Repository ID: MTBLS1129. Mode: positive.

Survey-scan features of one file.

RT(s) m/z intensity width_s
635 713.445 9.2e3 2
635 326.876 6.2e3 3
635 123.964 5.8e3 2
635 218.148 5.7e3 4
635 254.138 5.4e3 2
635 100.112 4.9e3 8
635 447.906 4.8e3 2
635 191.128 4.6e3 2
635 177.112 4.6e3 7
635 204.123 4.6e3 3
635 441.297 3.6e3 3
635 337.104 3.0e3 3
635 175.097 2.8e3 14
635 148.087 1.1e4 3
635 620.437 9.4e3 3
635 532.385 9.1e3 15
635 189.113 8.1e3 6
635 162.102 4.5e3 16
635 479.248 4.2e3 2
635 879.740 2.1e3 3
636 666.483 1.4e4 1
636 749.514 1.1e4 2
636 163.097 8.8e3 2
636 110.071 7.8e3 147
636 327.199 6.3e3 1
636 708.494 5.2e3 1
636 213.112 4.7e3 2
636 818.598 1.4e4 2
636 722.488 8.0e3 2
636 268.060 5.8e3 1
636 781.057 5.5e3 1
636 544.338 5.3e3 1
636 859.613 4.3e3 1
636 328.897 1.2e4 1
636 860.611 1.2e4 2
636 816.578 1.1e4 2
636 785.068 1.0e4 1
636 784.060 9.1e3 1
636 894.538 8.8e3 2
636 522.356 7.9e3 2
636 216.950 7.2e3 2
636 828.532 6.7e3 2
636 738.525 6.0e3 2
636 457.264 5.1e3 3
636 800.625 1.4e4 1
636 477.758 1.4e4 2
636 381.742 1.3e4 2
636 721.580 1.2e4 2
636 743.528 1.2e4 1
636 490.812 1.2e4 2
636 716.515 1.1e4 2
636 364.258 1.1e4 1
636 410.758 1.1e4 1
636 394.750 1.1e4 2
636 689.558 1.1e4 2
636 336.220 1.1e4 2
636 750.043 1.1e4 1
636 380.266 1.1e4 2
636 361.270 1.0e4 2
636 476.749 1.0e4 2
636 331.843 9.8e3 10
636 385.278 9.3e3 2
636 456.756 9.2e3 2
636 383.788 9.2e3 2
636 822.639 8.0e3 3
636 806.079 7.9e3 1
636 401.282 7.7e3 2
636 476.307 7.7e3 2
636 765.062 7.3e3 2
636 346.256 7.1e3 2
636 730.579 7.0e3 2
636 360.220 6.7e3 2
636 199.950 6.5e3 2
636 776.047 6.1e3 1
636 788.041 5.9e3 1
636 492.343 5.5e3 3
636 377.743 5.3e3 2
636 451.740 5.2e3 2
636 529.726 4.9e3 2
636 528.720 4.8e3 1
636 773.063 4.7e3 1
636 599.498 4.6e3 3
636 450.733 4.6e3 3
636 486.742 4.3e3 2
636 437.785 4.0e3 2
636 387.772 4.0e3 2
636 739.462 3.6e3 2
636 925.514 3.1e3 3
637 472.733 1.4e4 2
637 242.913 1.3e4 4
637 143.981 1.1e4 2
637 410.763 9.1e3 2
637 370.747 8.3e3 3
637 360.849 7.8e3 2
637 382.747 7.3e3 2
637 379.755 6.9e3 2
637 625.514 6.6e3 3
637 265.900 6.3e3 8
637 860.504 5.7e3 2
637 485.739 5.0e3 3
637 611.541 4.9e3 2
637 537.711 4.5e3 2
637 463.258 4.1e3 3
637 145.979 4.0e3 2
637 316.914 3.2e3 3
637 605.545 1.0e4 3
637 407.247 1.0e4 2
637 420.766 9.2e3 2
637 246.864 8.5e3 3
637 299.889 8.5e3 4
637 421.226 7.0e3 2
637 434.306 6.2e3 3
637 173.930 4.8e3 14
637 421.776 4.7e3 2
637 327.205 4.2e3 4
637 419.759 4.0e3 2
637 422.232 3.6e3 2
637 493.229 3.5e3 2
637 925.504 3.2e3 3
637 202.896 3.0e3 9
637 167.985 7.2e3 4
637 407.253 7.0e3 3
637 480.225 6.6e3 2
637 481.232 5.5e3 2
637 363.793 3.5e3 5
637 484.729 3.5e3 3
637 531.199 2.6e3 3
637 481.717 2.4e3 3
638 953.427 1.3e4 2
638 114.966 1.1e4 29
638 261.891 8.7e3 3
638 303.882 7.5e3 6
638 955.433 6.7e3 1
638 155.974 5.5e3 4
638 217.107 3.7e3 5
638 981.450 3.4e3 2
638 467.712 2.8e3 2
638 133.927 1.0e4 3
638 945.400 1.0e4 1
638 91.504 8.1e3 5
638 254.915 7.0e3 3
638 127.968 7.0e3 2
638 277.856 6.9e3 3
638 969.412 6.5e3 2
638 369.350 6.3e3 4
638 108.961 6.0e3 4
638 243.922 4.9e3 10
638 279.859 4.7e3 3
638 197.915 4.5e3 3
638 263.885 4.4e3 2
638 213.888 3.7e3 3
638 344.228 2.6e3 3
638 126.128 2.3e3 3
638 293.855 2.1e3 2
638 225.911 1.4e4 3
638 126.970 1.2e4 4
638 238.943 5.5e3 3
638 117.958 4.3e3 7
638 201.976 4.2e3 3
638 189.112 3.9e3 4
638 296.863 3.8e3 2
638 294.862 3.2e3 5
638 100.510 3.1e3 5
638 204.889 2.6e3 3
638 295.866 2.4e3 3
638 94.965 2.3e3 5
638 69.993 2.3e3 2
639 184.002 1.2e4 11
639 125.082 9.7e3 7
639 99.512 7.7e3 5
639 156.985 5.8e3 5
639 223.987 4.8e3 8
639 90.009 4.6e3 5
639 136.462 4.3e3 7
639 72.937 2.9e3 30
639 101.950 2.9e3 8
639 348.823 2.7e3 9
639 278.891 9.5e3 2
639 98.512 8.8e3 16
639 165.112 7.7e3 5
639 184.985 4.1e3 3
639 282.907 3.9e3 7
639 195.990 3.9e3 5
639 250.893 2.5e3 9
639 252.971 2.3e3 3
639 68.993 1.0e4 7
639 186.956 5.6e3 8
639 149.081 5.3e3 6
639 245.914 4.3e3 4
639 280.887 4.1e3 2
639 88.509 2.4e3 7
639 363.787 2.1e3 4
640 276.895 1.3e4 31
640 61.008 7.0e3 8
640 149.956 5.7e3 8
640 296.858 2.6e3 2
640 229.942 2.5e3 2
640 118.064 1.0e4 11
640 176.554 3.0e3 4
640 189.960 2.9e3 3
640 298.878 2.6e3 14
640 156.041 5.0e3 6
640 262.919 3.4e3 8
641 392.815 1.2e4 8
641 231.904 5.1e3 8
641 229.139 2.2e3 8
641 176.971 1.4e4 14
641 288.920 1.1e4 10
641 236.939 7.0e3 39
641 154.003 4.6e3 14
641 385.899 2.2e3 9
641 167.549 3.1e3 13
641 293.899 2.5e3 8
641 449.780 2.2e3 12
641 233.965 2.2e3 3
642 372.867 4.1e3 9
642 73.531 3.3e3 9
642 82.014 5.2e3 12
642 325.870 3.2e3 12
642 388.840 2.7e3 13
642 56.966 3.4e3 13
642 211.954 2.9e3 18
642 254.948 2.6e3 7
642 365.833 2.4e3 7
642 278.027 2.1e3 13
642 256.948 4.0e3 2
642 298.042 2.7e3 13
643 297.875 7.5e3 12
643 237.907 5.7e3 9
643 244.946 5.2e3 11
643 349.854 2.3e3 8
643 273.951 9.8e3 8
643 315.879 3.2e3 11
643 176.553 2.9e3 30
643 168.023 2.7e3 11
643 272.933 7.9e3 12
643 89.939 2.8e3 5
644 321.896 2.5e3 16
644 227.948 2.2e3 2
644 257.975 5.6e3 10
644 241.995 2.5e3 3
644 191.940 4.3e3 29
644 226.955 4.1e3 14
646 148.976 6.2e3 15
646 338.902 2.8e3 13
646 175.533 2.2e3 6
647 391.855 2.1e3 16
647 199.982 2.8e3 2
647 261.895 4.2e3 15
647 290.941 2.6e3 8
648 279.910 3.1e3 5
648 320.939 2.6e3 7
648 90.008 2.2e3 10
648 302.925 5.7e3 21
648 274.958 2.1e3 3
649 177.947 5.5e3 2
649 202.012 3.3e3 17
649 199.975 3.1e3 10
650 175.535 2.4e3 16
650 218.974 7.4e3 21
650 241.881 2.2e3 3
651 231.901 2.9e3 4
651 259.892 8.3e3 7
652 279.907 2.8e3 3
652 407.830 2.3e3 26
652 217.994 3.1e3 8
653 318.899 5.6e3 23
653 246.864 3.9e3 3
653 246.861 3.5e3 3
654 234.946 4.3e3 10
654 320.828 2.3e3 24
655 259.892 8.9e3 4
655 336.909 5.5e3 28
655 334.870 4.5e3 21
655 145.955 2.8e3 22
655 320.937 2.8e3 28
655 259.895 8.9e3 4
655 152.994 4.5e3 32
655 279.907 3.4e3 3
656 166.469 2.6e3 25
656 193.928 2.2e3 12
656 323.879 3.2e3 30
657 321.898 2.2e3 9
657 352.879 2.7e3 23
657 155.990 5.8e3 19
657 295.880 3.1e3 35
658 290.945 3.1e3 21
658 252.958 2.9e3 4
659 195.957 5.4e3 13
659 306.927 3.1e3 13
659 272.933 3.0e3 6
659 261.898 3.3e3 5
659 246.864 3.2e3 3
660 194.153 1.0e4 37
660 100.112 7.5e3 1
660 77.039 7.1e3 1
660 280.098 6.5e3 2
660 350.834 5.8e3 1
660 368.846 5.1e3 2
660 187.927 3.3e3 1
660 307.904 4.1e3 54
660 254.997 3.5e3 6
660 239.966 2.2e3 3
661 441.813 2.3e3 20
661 259.895 7.2e3 4
661 217.994 3.4e3 2
662 190.966 2.7e3 29
662 252.958 2.4e3 2
663 290.940 3.9e3 8
663 234.946 3.6e3 9
663 272.929 2.5e3 3
663 177.951 5.6e3 26
663 255.000 3.8e3 4
663 195.961 5.4e3 5
664 231.904 2.6e3 4
664 216.089 2.6e3 2
664 165.982 2.6e3 36
664 257.975 4.6e3 15
664 156.991 2.2e3 33
665 288.920 2.3e3 4
665 111.968 6.4e3 6
665 261.895 3.3e3 5
665 305.900 7.1e3 32
666 231.901 2.5e3 3
666 259.895 6.0e3 1
666 254.997 4.0e3 5
666 272.926 3.1e3 3
667 341.895 2.1e3 7
668 257.975 4.8e3 3
669 272.933 2.5e3 5
669 191.943 2.8e3 3
669 111.982 5.6e3 4
669 259.895 5.1e3 3
669 216.086 2.3e3 3
670 247.888 2.6e3 2
670 155.976 4.2e3 3
670 145.955 2.2e3 3
671 142.974 6.8e3 4
671 149.939 2.4e3 39
672 298.044 4.1e3 6
672 111.968 5.2e3 12
672 290.941 4.8e3 3
672 217.997 3.1e3 3
672 257.979 5.6e3 2
673 425.835 2.2e3 3
673 261.898 2.7e3 2
674 239.966 2.3e3 3
674 298.040 4.0e3 19
675 142.973 6.0e3 4
675 272.933 2.7e3 6
675 255.000 4.6e3 3
675 220.166 2.8e3 1
675 355.041 2.6e3 34
676 194.152 4.6e3 2
676 259.892 3.8e3 3
676 261.895 2.7e3 4
676 278.935 3.8e3 31
677 195.958 5.7e3 29
677 290.941 5.5e3 2
677 279.907 4.5e3 34
678 194.156 4.5e3 1
678 217.994 2.9e3 3
679 336.909 3.2e3 18
679 220.166 3.0e3 3
680 409.867 2.3e3 13
681 216.083 2.5e3 5
681 357.074 2.6e3 2
682 236.939 4.1e3 5
682 255.000 4.5e3 2
682 217.994 2.9e3 3
683 216.086 2.7e3 4
683 254.997 4.7e3 18
683 278.935 3.7e3 4
684 220.169 2.9e3 3
685 220.166 3.1e3 4
685 259.895 2.4e3 6
685 278.932 3.1e3 3
685 274.958 3.6e3 33
686 231.907 2.9e3 3
686 259.892 2.2e3 3
687 219.899 3.3e3 3
687 247.891 2.5e3 12
689 261.898 2.4e3 2
689 272.933 3.3e3 28
689 239.966 2.7e3 10
690 307.910 2.6e3 4
690 184.002 2.1e3 11
690 194.156 1.2e4 2
690 188.920 9.7e3 1
690 100.112 8.7e3 1
690 280.098 7.0e3 1
690 297.925 5.6e3 2
690 252.044 4.3e3 2
690 458.862 4.3e3 3
690 291.963 3.3e3 22
690 428.002 2.9e3 2
690 229.139 2.6e3 4
690 256.947 2.1e3 2
690 236.939 4.3e3 3
692 177.951 4.8e3 17
